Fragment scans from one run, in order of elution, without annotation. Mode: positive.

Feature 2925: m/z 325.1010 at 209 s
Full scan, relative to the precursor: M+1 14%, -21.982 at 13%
174.045 / 100%

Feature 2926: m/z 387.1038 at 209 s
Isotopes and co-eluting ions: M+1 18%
44.024 / 5%, 112.017 / 5%, 115.092 / 5%, 136.063 / 21%, 146.895 / 5%, 153.047 / 5%, 172.923 / 5%, 174.043 / 100%, 178.076 / 5%, 291.107 / 10%

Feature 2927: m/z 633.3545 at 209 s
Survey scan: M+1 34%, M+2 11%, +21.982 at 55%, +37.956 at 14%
86.098 / 20%, 106.950 / 20%, 174.067 / 20%, 176.927 / 20%, 250.856 / 20%, 287.141 / 20%, 356.178 / 100%, 371.246 / 40%, 455.247 / 60%, 473.254 / 40%

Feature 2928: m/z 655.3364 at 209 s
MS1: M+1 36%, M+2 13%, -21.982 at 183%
48.998 / 10%, 53.030 / 10%, 53.973 / 10%, 126.975 / 10%, 135.006 / 10%, 141.049 / 10%, 159.876 / 10%, 170.008 / 10%, 174.035 / 10%, 655.330 / 100%

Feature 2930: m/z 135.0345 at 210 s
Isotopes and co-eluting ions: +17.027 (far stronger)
41.014 / 86%, 43.028 / 86%, 45.046 / 86%, 46.069 / 86%, 47.938 / 86%, 49.067 / 86%, 65.021 / 100%, 80.026 / 100%, 93.050 / 100%, 131.855 / 100%

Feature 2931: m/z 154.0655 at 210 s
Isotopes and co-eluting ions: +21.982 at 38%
43.034 / 18%, 44.033 / 18%, 56.026 / 18%, 67.016 / 18%, 68.026 / 18%, 70.045 / 18%, 111.039 / 54%, 112.041 / 72%, 136.042 / 36%, 137.042 / 100%

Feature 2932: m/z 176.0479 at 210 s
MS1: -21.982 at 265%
58.994 / 33%, 70.064 / 100%, 71.070 / 33%, 84.047 / 67%, 85.017 / 33%, 96.044 / 33%, 98.977 / 33%, 100.079 / 33%, 104.056 / 33%, 132.046 / 67%

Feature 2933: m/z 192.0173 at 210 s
40.961 / 100%, 55.020 / 9%, 76.916 / 8%, 77.031 / 8%, 78.918 / 8%, 79.078 / 8%, 81.107 / 8%, 119.039 / 9%, 146.068 / 9%, 187.868 / 9%

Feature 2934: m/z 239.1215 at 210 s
98.977 / 100%, 152.060 / 14%

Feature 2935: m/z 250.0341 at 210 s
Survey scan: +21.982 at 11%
54.986 / 7%, 98.977 / 56%, 99.095 / 7%, 135.041 / 5%, 147.001 / 7%, 152.060 / 30%, 171.997 / 12%, 172.980 / 5%, 190.008 / 100%, 208.025 / 10%

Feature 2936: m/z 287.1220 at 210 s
136.065 / 100%, 152.060 / 64%

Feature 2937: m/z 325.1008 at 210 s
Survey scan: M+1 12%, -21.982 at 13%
174.045 / 100%

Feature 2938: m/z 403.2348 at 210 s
174.045 / 100%, 242.999 / 6%, 252.180 / 64%, 292.296 / 6%

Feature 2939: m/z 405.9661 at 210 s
48.003 / 67%, 82.093 / 33%, 145.839 / 33%, 146.034 / 33%, 180.004 / 67%, 207.049 / 33%, 252.180 / 100%, 323.960 / 67%, 348.006 / 100%, 369.969 / 67%

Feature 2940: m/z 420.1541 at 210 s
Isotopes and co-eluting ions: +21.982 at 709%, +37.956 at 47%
41.070 / 4%, 71.037 / 4%, 116.027 / 4%, 120.957 / 4%, 136.067 / 8%, 137.052 / 100%, 149.030 / 4%, 152.060 / 26%, 203.087 / 4%, 268.101 / 4%

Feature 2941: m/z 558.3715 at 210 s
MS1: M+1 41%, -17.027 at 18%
40.905 / 50%, 68.998 / 50%, 87.054 / 50%, 137.052 / 100%, 195.041 / 50%, 205.143 / 50%, 212.974 / 50%, 252.032 / 50%, 265.070 / 100%, 269.112 / 50%

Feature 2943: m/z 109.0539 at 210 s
41.040 / 86%, 44.027 / 86%, 44.997 / 86%, 46.018 / 86%, 48.026 / 86%, 48.953 / 86%, 50.064 / 86%, 54.078 / 100%, 56.036 / 86%, 56.988 / 86%

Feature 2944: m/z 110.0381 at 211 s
42.037 / 43%, 44.036 / 43%, 51.024 / 43%, 51.935 / 43%, 55.031 / 100%, 56.052 / 100%, 82.051 / 50%, 83.068 / 50%, 86.083 / 50%, 93.047 / 100%

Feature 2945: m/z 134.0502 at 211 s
41.921 / 29%, 42.035 / 29%, 43.016 / 29%, 44.050 / 29%, 58.998 / 67%, 61.011 / 100%, 80.050 / 33%, 88.020 / 100%, 107.036 / 33%, 132.114 / 33%

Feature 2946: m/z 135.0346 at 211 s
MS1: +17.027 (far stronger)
43.033 / 25%, 53.014 / 75%, 65.015 / 50%, 68.015 / 25%, 80.027 / 100%, 81.051 / 25%, 93.035 / 25%, 94.053 / 25%, 107.064 / 25%, 135.034 / 50%

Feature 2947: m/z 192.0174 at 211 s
40.963 / 100%, 43.006 / 13%, 45.038 / 11%, 47.003 / 11%, 58.057 / 13%, 119.043 / 13%, 147.023 / 13%, 169.036 / 13%, 175.083 / 13%, 189.104 / 13%

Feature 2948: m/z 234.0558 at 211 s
45.037 / 16%, 46.066 / 16%, 83.051 / 31%, 111.046 / 100%, 121.088 / 16%, 155.076 / 67%, 173.086 / 31%, 190.062 / 31%, 191.164 / 31%, 202.039 / 24%

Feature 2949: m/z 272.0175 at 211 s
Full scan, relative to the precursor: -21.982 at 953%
72.058 / 20%, 75.044 / 20%, 85.029 / 20%, 98.976 / 20%, 171.989 / 40%, 173.089 / 40%, 178.995 / 40%, 190.012 / 100%, 192.047 / 40%, 208.021 / 40%

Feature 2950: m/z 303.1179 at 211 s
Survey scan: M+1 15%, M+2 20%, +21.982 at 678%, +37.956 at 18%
135.031 / 4%, 152.062 / 100%

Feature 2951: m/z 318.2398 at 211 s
85.030 / 34%, 97.061 / 7%, 98.974 / 7%, 135.029 / 7%, 147.088 / 7%, 152.062 / 100%, 154.934 / 11%, 167.073 / 11%, 172.949 / 7%, 256.974 / 7%

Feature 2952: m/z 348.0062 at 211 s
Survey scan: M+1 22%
43.017 / 33%, 64.070 / 33%, 85.035 / 33%, 98.986 / 67%, 136.068 / 33%, 147.072 / 33%, 152.060 / 100%, 269.957 / 67%, 287.979 / 67%, 348.004 / 100%

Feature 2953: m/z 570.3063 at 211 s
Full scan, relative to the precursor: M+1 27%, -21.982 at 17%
55.051 / 9%, 81.073 / 9%, 82.107 / 9%, 98.973 / 9%, 145.102 / 9%, 164.157 / 9%, 171.010 / 9%, 173.028 / 9%, 204.101 / 18%, 385.292 / 100%

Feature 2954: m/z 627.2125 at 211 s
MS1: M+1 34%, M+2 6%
174.043 / 100%, 325.100 / 50%

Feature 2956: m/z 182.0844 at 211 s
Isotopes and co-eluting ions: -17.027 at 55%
43.031 / 5%, 54.987 / 11%, 56.966 / 5%, 68.028 / 5%, 83.000 / 38%, 97.054 / 11%, 98.979 / 100%, 99.984 / 64%, 111.008 / 11%, 113.050 / 8%

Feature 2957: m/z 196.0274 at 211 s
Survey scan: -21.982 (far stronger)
45.045 / 60%, 46.065 / 20%, 64.040 / 20%, 66.986 / 20%, 98.977 / 100%, 99.985 / 40%, 113.956 / 80%, 135.036 / 40%, 141.953 / 40%, 152.069 / 60%

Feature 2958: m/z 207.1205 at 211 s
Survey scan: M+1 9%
42.034 / 7%, 79.057 / 5%, 103.056 / 39%, 107.050 / 9%, 120.084 / 100%, 131.053 / 5%, 161.112 / 7%

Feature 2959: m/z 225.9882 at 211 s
74.100 / 19%, 77.042 / 19%, 79.059 / 12%, 83.001 / 12%, 84.002 / 12%, 91.057 / 12%, 102.969 / 39%, 107.050 / 19%, 120.084 / 100%, 131.051 / 19%

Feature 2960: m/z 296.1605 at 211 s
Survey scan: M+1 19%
46.065 / 17%, 59.049 / 4%, 60.080 / 8%, 85.030 / 100%, 89.064 / 4%, 106.885 / 4%, 109.066 / 8%, 135.049 / 21%, 144.110 / 12%, 149.029 / 8%

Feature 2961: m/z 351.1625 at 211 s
85.029 / 67%, 122.080 / 67%, 137.113 / 33%, 152.065 / 100%, 153.056 / 33%, 166.965 / 33%, 175.053 / 33%, 190.012 / 33%, 230.096 / 67%, 296.312 / 67%

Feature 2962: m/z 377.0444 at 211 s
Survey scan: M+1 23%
98.977 / 9%, 109.105 / 9%, 111.883 / 9%, 113.034 / 9%, 217.064 / 18%, 225.987 / 18%, 256.974 / 100%, 261.054 / 18%, 334.913 / 18%, 341.068 / 18%

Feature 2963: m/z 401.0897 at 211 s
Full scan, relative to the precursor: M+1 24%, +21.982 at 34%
55.019 / 40%, 71.927 / 20%, 86.095 / 20%, 97.029 / 20%, 98.983 / 20%, 136.068 / 20%, 190.014 / 40%, 250.035 / 100%, 256.981 / 60%, 341.068 / 60%

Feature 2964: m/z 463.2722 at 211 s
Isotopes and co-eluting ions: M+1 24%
70.066 / 75%, 86.100 / 50%, 217.137 / 100%, 219.146 / 75%, 245.135 / 100%, 259.078 / 50%, 260.963 / 50%, 314.166 / 50%, 332.175 / 50%, 342.044 / 50%

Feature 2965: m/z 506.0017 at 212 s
59.008 / 50%, 84.928 / 50%, 105.966 / 50%, 178.155 / 50%, 181.012 / 50%, 190.000 / 50%, 205.258 / 50%, 217.155 / 50%, 348.007 / 100%, 445.975 / 100%

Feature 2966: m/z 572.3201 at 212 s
88.035 / 13%, 107.059 / 13%, 123.990 / 13%, 172.995 / 13%, 208.163 / 13%, 209.064 / 13%, 226.789 / 13%, 285.918 / 13%, 322.165 / 27%, 387.300 / 100%

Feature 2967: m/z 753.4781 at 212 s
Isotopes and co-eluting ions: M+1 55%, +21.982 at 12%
48.015 / 19%, 123.919 / 19%, 184.079 / 100%, 221.142 / 19%, 336.301 / 19%, 338.263 / 19%, 385.286 / 19%, 675.512 / 93%, 691.816 / 37%, 709.497 / 37%

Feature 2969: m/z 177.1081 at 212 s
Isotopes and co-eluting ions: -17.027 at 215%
67.047 / 20%, 75.098 / 20%, 98.986 / 40%, 105.071 / 40%, 115.060 / 40%, 117.055 / 40%, 132.091 / 40%, 133.073 / 40%, 134.102 / 60%, 160.079 / 100%

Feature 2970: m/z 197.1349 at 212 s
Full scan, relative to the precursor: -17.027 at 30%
46.065 / 11%, 110.037 / 19%, 134.102 / 8%, 135.034 / 41%, 152.060 / 100%

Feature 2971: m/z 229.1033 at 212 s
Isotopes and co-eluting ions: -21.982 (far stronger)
48.966 / 9%, 57.018 / 9%, 95.087 / 18%, 98.976 / 9%, 110.037 / 37%, 134.100 / 18%, 135.041 / 37%, 146.922 / 28%, 152.058 / 100%, 157.048 / 18%

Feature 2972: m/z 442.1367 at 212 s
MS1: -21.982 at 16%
64.050 / 4%, 65.085 / 4%, 67.894 / 4%, 159.035 / 53%, 169.059 / 9%, 174.045 / 100%, 216.045 / 4%, 256.990 / 9%, 291.084 / 46%, 387.950 / 9%

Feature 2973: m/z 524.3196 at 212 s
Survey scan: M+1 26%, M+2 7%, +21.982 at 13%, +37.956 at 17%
339.305 / 100%

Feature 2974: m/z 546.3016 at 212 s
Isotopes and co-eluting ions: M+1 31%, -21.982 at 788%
174.047 / 18%, 195.009 / 12%, 208.003 / 57%, 247.247 / 12%, 339.300 / 100%, 361.297 / 29%, 381.247 / 12%, 459.259 / 18%, 516.258 / 12%, 546.302 / 24%

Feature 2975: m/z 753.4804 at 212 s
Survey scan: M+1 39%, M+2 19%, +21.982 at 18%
161.937 / 3%, 182.923 / 3%, 184.084 / 37%, 552.158 / 5%, 564.041 / 5%, 573.442 / 5%, 666.433 / 5%, 675.494 / 27%, 709.482 / 10%, 753.477 / 100%

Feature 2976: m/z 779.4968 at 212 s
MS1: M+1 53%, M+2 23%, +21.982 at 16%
157.021 / 6%, 162.923 / 6%, 184.081 / 19%, 586.894 / 13%, 675.490 / 19%, 701.524 / 13%, 717.941 / 13%, 735.527 / 13%, 753.496 / 26%, 779.498 / 100%

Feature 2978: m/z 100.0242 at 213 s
41.039 / 43%, 42.038 / 100%, 43.018 / 100%, 44.014 / 43%, 56.972 / 50%, 58.027 / 50%, 58.956 / 50%, 63.013 / 50%, 82.068 / 100%, 98.058 / 50%

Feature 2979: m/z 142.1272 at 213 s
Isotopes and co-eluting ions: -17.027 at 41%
43.055 / 25%, 44.015 / 75%, 55.054 / 100%, 57.072 / 75%, 58.962 / 25%, 68.052 / 50%, 69.048 / 25%, 70.070 / 25%, 80.051 / 50%, 100.978 / 50%

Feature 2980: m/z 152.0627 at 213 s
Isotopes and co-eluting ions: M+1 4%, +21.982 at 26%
43.030 / 5%, 55.029 / 6%, 82.041 / 6%, 107.039 / 5%, 110.039 / 44%, 135.036 / 100%, 152.061 / 15%

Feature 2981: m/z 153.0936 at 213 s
43.028 / 7%, 53.016 / 5%, 55.030 / 12%, 82.042 / 7%, 107.061 / 7%, 109.052 / 7%, 110.037 / 44%, 111.039 / 57%, 135.036 / 77%, 136.035 / 100%

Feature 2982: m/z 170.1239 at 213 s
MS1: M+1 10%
41.039 / 12%, 43.019 / 15%, 44.015 / 19%, 55.056 / 100%, 57.071 / 15%, 67.057 / 27%, 79.054 / 20%, 83.091 / 20%, 91.057 / 15%, 125.099 / 15%

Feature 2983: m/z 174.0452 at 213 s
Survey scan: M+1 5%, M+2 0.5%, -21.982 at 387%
43.054 / 25%, 55.019 / 25%, 62.980 / 25%, 63.956 / 25%, 71.072 / 25%, 71.933 / 25%, 73.031 / 25%, 110.098 / 75%, 130.068 / 100%, 157.085 / 75%

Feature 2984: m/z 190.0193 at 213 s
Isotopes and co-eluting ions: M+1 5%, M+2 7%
55.055 / 50%, 67.055 / 50%, 68.052 / 50%, 72.030 / 50%, 74.059 / 100%, 78.002 / 100%, 79.056 / 100%, 131.930 / 100%, 145.085 / 100%, 149.082 / 100%

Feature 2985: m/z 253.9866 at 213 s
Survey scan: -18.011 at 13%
56.966 / 40%, 72.944 / 80%, 86.100 / 20%, 91.102 / 20%, 98.976 / 20%, 103.063 / 40%, 112.011 / 20%, 125.990 / 40%, 127.984 / 100%, 207.982 / 60%

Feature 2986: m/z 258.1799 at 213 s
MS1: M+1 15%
60.084 / 5%, 69.070 / 5%, 85.030 / 100%, 98.977 / 44%, 126.069 / 40%

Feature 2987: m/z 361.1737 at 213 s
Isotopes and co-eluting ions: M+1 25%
60.063 / 7%, 73.067 / 7%, 74.100 / 7%, 85.031 / 14%, 98.980 / 62%, 112.925 / 7%, 126.070 / 21%, 174.043 / 100%, 210.112 / 14%, 240.996 / 21%

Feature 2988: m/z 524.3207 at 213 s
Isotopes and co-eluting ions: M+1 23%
339.302 / 100%

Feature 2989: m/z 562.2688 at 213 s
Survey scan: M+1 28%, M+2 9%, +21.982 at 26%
89.056 / 4%, 99.968 / 4%, 111.086 / 4%, 140.159 / 4%, 151.878 / 4%, 157.035 / 4%, 177.112 / 4%, 339.302 / 100%, 457.210 / 78%, 475.234 / 60%

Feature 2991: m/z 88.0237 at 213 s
41.064 / 20%, 42.037 / 20%, 43.018 / 20%, 44.051 / 20%, 55.074 / 20%, 57.988 / 60%, 58.995 / 100%, 71.059 / 40%, 79.066 / 20%, 88.025 / 40%

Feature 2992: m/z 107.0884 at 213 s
42.015 / 13%, 42.905 / 11%, 51.026 / 13%, 53.039 / 26%, 55.019 / 39%, 77.041 / 100%, 79.059 / 26%, 81.038 / 13%, 91.062 / 13%, 105.043 / 13%

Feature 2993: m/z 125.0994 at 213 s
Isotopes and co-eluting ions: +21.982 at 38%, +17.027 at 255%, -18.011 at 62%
42.035 / 100%, 43.038 / 60%, 69.042 / 20%, 77.041 / 20%, 79.057 / 40%, 80.048 / 20%, 81.055 / 20%, 83.002 / 20%, 84.005 / 40%, 109.078 / 40%

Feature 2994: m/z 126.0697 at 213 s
40.009 / 29%, 42.034 / 33%, 54.036 / 33%, 55.021 / 33%, 66.078 / 33%, 81.050 / 100%, 82.055 / 33%, 84.997 / 100%, 103.008 / 33%, 113.005 / 67%

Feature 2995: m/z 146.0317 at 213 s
57.990 / 10%, 58.996 / 100%, 100.023 / 47%

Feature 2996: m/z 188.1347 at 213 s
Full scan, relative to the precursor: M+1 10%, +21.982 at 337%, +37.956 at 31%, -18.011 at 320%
55.054 / 92%, 57.070 / 29%, 79.056 / 61%, 81.071 / 20%, 83.088 / 100%, 93.071 / 19%, 97.103 / 59%, 107.087 / 36%, 124.117 / 30%, 125.099 / 25%

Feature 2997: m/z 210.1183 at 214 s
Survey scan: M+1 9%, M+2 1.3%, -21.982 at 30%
42.035 / 6%, 59.062 / 100%, 70.066 / 6%, 88.079 / 8%, 106.088 / 12%, 168.060 / 8%

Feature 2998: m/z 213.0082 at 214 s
56.966 / 100%, 59.063 / 33%, 63.003 / 33%, 70.026 / 33%, 71.943 / 33%, 72.941 / 33%, 93.068 / 33%, 98.977 / 67%, 154.129 / 67%, 197.105 / 67%

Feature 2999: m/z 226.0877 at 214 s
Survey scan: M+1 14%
79.053 / 30%, 83.001 / 30%, 84.003 / 45%, 101.011 / 30%, 102.013 / 45%, 102.969 / 100%, 112.005 / 30%, 120.058 / 45%, 125.033 / 30%, 208.080 / 45%

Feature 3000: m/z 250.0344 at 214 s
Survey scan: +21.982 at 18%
42.946 / 7%, 45.911 / 7%, 71.971 / 7%, 98.979 / 27%, 99.097 / 13%, 124.015 / 13%, 135.037 / 13%, 147.001 / 13%, 152.061 / 13%, 190.008 / 100%

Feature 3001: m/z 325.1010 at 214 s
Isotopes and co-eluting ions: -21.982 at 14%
98.980 / 11%, 174.043 / 100%, 198.982 / 67%, 209.060 / 7%, 226.084 / 7%, 242.996 / 19%, 280.113 / 7%, 308.205 / 7%

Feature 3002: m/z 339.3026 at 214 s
98.979 / 47%, 152.058 / 17%, 198.986 / 5%, 214.966 / 5%, 256.969 / 100%, 274.981 / 8%

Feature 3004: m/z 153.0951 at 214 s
56.028 / 6%, 59.065 / 6%, 61.087 / 6%, 67.056 / 6%, 79.057 / 12%, 82.040 / 12%, 108.043 / 18%, 110.037 / 12%, 111.040 / 40%, 136.039 / 100%

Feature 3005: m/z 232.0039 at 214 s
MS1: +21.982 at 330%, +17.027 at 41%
45.046 / 50%, 57.992 / 50%, 71.934 / 50%, 76.045 / 50%, 85.030 / 100%, 98.977 / 50%, 100.048 / 50%, 124.016 / 50%, 127.988 / 50%, 189.149 / 100%

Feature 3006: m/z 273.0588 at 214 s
55.042 / 33%, 60.084 / 33%, 84.096 / 67%, 85.034 / 67%, 86.035 / 67%, 98.977 / 67%, 122.088 / 100%, 152.063 / 67%, 190.910 / 67%, 212.935 / 67%

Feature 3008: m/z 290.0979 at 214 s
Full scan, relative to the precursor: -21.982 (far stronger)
98.983 / 5%, 136.065 / 100%, 174.048 / 10%, 178.074 / 5%, 195.952 / 5%, 229.093 / 5%, 265.114 / 5%

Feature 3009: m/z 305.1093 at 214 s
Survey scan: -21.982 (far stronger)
46.065 / 100%, 47.965 / 50%, 69.069 / 50%, 87.108 / 50%, 102.098 / 50%, 114.060 / 50%, 158.048 / 100%, 287.105 / 100%, 288.077 / 100%, 301.907 / 100%

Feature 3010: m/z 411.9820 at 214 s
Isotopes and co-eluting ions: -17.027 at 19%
40.905 / 25%, 59.062 / 75%, 79.108 / 25%, 91.889 / 25%, 141.077 / 25%, 177.119 / 25%, 181.107 / 25%, 187.777 / 25%, 269.952 / 100%, 305.974 / 75%

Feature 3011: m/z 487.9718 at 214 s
87.043 / 50%, 184.071 / 50%, 188.971 / 50%, 190.898 / 100%, 198.245 / 50%, 199.793 / 50%, 252.251 / 50%, 264.983 / 50%, 312.931 / 100%, 339.947 / 100%

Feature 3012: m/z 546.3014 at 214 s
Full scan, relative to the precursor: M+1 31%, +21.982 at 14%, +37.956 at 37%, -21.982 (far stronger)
46.023 / 11%, 71.923 / 11%, 81.070 / 11%, 93.060 / 11%, 120.972 / 11%, 136.066 / 11%, 208.005 / 100%, 339.297 / 45%, 361.289 / 22%, 516.276 / 22%

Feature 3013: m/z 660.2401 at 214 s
109.928 / 33%, 133.976 / 33%, 171.910 / 33%, 208.005 / 33%, 265.114 / 33%, 280.763 / 33%, 361.284 / 33%, 364.343 / 33%, 600.219 / 100%, 660.236 / 67%

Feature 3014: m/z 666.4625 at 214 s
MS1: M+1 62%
122.845 / 10%, 130.919 / 10%, 147.115 / 10%, 184.077 / 67%, 219.868 / 10%, 280.911 / 10%, 388.293 / 10%, 389.313 / 31%, 400.141 / 10%, 666.454 / 100%

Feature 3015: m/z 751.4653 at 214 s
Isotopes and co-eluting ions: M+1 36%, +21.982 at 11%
53.045 / 11%, 184.088 / 34%, 202.202 / 11%, 238.077 / 11%, 358.138 / 23%, 666.462 / 23%, 673.508 / 23%, 706.068 / 23%, 707.473 / 23%, 751.456 / 100%

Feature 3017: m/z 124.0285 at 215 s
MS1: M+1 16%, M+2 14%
42.036 / 100%, 78.038 / 7%, 79.057 / 7%, 80.051 / 11%, 83.000 / 53%, 101.015 / 7%, 106.035 / 7%, 107.053 / 11%, 111.009 / 14%

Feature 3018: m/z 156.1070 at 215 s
44.049 / 31%, 56.966 / 31%, 68.052 / 31%, 69.071 / 31%, 72.080 / 47%, 72.937 / 31%, 82.054 / 31%, 83.061 / 78%, 85.077 / 31%, 110.074 / 100%

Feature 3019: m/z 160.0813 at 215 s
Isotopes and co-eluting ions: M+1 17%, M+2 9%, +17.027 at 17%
77.039 / 35%, 79.054 / 47%, 85.013 / 24%, 98.976 / 24%, 105.073 / 24%, 115.057 / 100%, 117.058 / 35%, 132.085 / 47%, 142.076 / 35%, 160.079 / 59%

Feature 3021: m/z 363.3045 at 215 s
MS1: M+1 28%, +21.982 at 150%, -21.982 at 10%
67.056 / 100%, 81.070 / 100%, 91.061 / 50%, 93.073 / 100%, 95.086 / 100%, 104.901 / 50%, 107.085 / 50%, 111.109 / 50%, 160.090 / 100%, 205.211 / 100%

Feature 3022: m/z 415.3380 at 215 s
48.910 / 50%, 78.044 / 50%, 79.057 / 100%, 81.070 / 100%, 95.086 / 50%, 107.013 / 50%, 137.067 / 50%, 164.862 / 50%, 256.974 / 100%, 325.001 / 100%

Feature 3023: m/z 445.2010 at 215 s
43.056 / 12%, 45.946 / 12%, 137.049 / 100%, 160.076 / 37%, 187.242 / 25%, 312.936 / 86%, 341.036 / 25%, 354.951 / 25%, 384.950 / 25%, 402.968 / 25%

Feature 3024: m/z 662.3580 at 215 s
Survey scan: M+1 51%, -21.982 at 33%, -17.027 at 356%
61.884 / 7%, 95.023 / 7%, 99.918 / 7%, 162.799 / 7%, 172.818 / 7%, 175.120 / 7%, 217.226 / 7%, 261.147 / 7%, 269.235 / 7%, 385.283 / 100%

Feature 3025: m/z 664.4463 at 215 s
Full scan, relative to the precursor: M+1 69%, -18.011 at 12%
44.994 / 31%, 67.958 / 15%, 107.961 / 15%, 184.079 / 76%, 385.278 / 46%, 387.305 / 100%, 454.656 / 31%, 552.356 / 46%, 608.424 / 46%, 664.453 / 61%

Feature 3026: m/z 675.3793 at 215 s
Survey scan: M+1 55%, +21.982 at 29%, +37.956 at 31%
164.990 / 50%, 174.071 / 50%, 182.048 / 50%, 201.861 / 50%, 219.106 / 50%, 250.795 / 50%, 387.305 / 100%, 533.151 / 100%, 615.032 / 100%, 664.446 / 100%

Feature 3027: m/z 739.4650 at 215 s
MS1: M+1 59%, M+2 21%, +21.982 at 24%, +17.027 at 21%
41.996 / 33%, 45.973 / 33%, 184.077 / 67%, 195.219 / 33%, 196.082 / 33%, 201.051 / 33%, 264.012 / 33%, 283.324 / 33%, 338.355 / 33%, 661.490 / 100%

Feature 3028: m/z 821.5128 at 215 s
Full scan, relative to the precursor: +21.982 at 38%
73.949 / 33%, 154.896 / 33%, 184.075 / 33%, 197.004 / 33%, 231.135 / 33%, 299.954 / 33%, 619.354 / 67%, 690.423 / 100%, 739.477 / 67%, 785.453 / 67%

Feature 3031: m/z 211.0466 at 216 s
56.966 / 100%, 60.057 / 7%, 100.994 / 89%, 128.990 / 18%

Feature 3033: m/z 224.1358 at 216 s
44.909 / 13%, 59.051 / 26%, 100.977 / 51%, 103.052 / 26%, 104.063 / 26%, 120.085 / 64%, 121.085 / 100%, 162.091 / 91%, 180.111 / 51%, 206.128 / 26%

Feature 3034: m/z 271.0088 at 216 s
56.966 / 11%, 100.994 / 18%, 128.989 / 38%, 134.064 / 39%, 149.078 / 10%, 150.061 / 22%, 152.075 / 100%, 175.094 / 12%, 176.101 / 23%, 219.085 / 16%

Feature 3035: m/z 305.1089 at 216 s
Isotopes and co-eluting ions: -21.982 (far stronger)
59.062 / 40%, 100.994 / 40%, 128.989 / 60%, 134.067 / 40%, 150.059 / 40%, 152.074 / 100%, 176.098 / 40%, 219.085 / 60%, 220.087 / 40%, 287.095 / 40%

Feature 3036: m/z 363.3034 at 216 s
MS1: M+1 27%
55.054 / 50%, 57.071 / 50%, 67.055 / 100%, 69.070 / 100%, 79.057 / 100%, 83.088 / 100%, 93.074 / 100%, 95.089 / 100%, 107.087 / 100%, 151.124 / 100%

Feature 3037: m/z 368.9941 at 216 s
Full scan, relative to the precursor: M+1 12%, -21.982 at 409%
74.075 / 20%, 86.019 / 20%, 89.042 / 10%, 127.101 / 20%, 145.081 / 20%, 198.962 / 20%, 214.955 / 100%, 226.970 / 30%, 236.948 / 30%, 286.986 / 50%

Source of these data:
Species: Homo sapiens
MS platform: ABI Sciex 6600 TripleTOF
Material: breast cancer cells
Strain: MCF-7
Genotype: YEATS4 knockdown
Sample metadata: sample source: MCF-7 cell; chromatography: Reversed phase; ACQUITY UPLC BEH Amide (100 x 2.1mm,1.7um)
Dataset: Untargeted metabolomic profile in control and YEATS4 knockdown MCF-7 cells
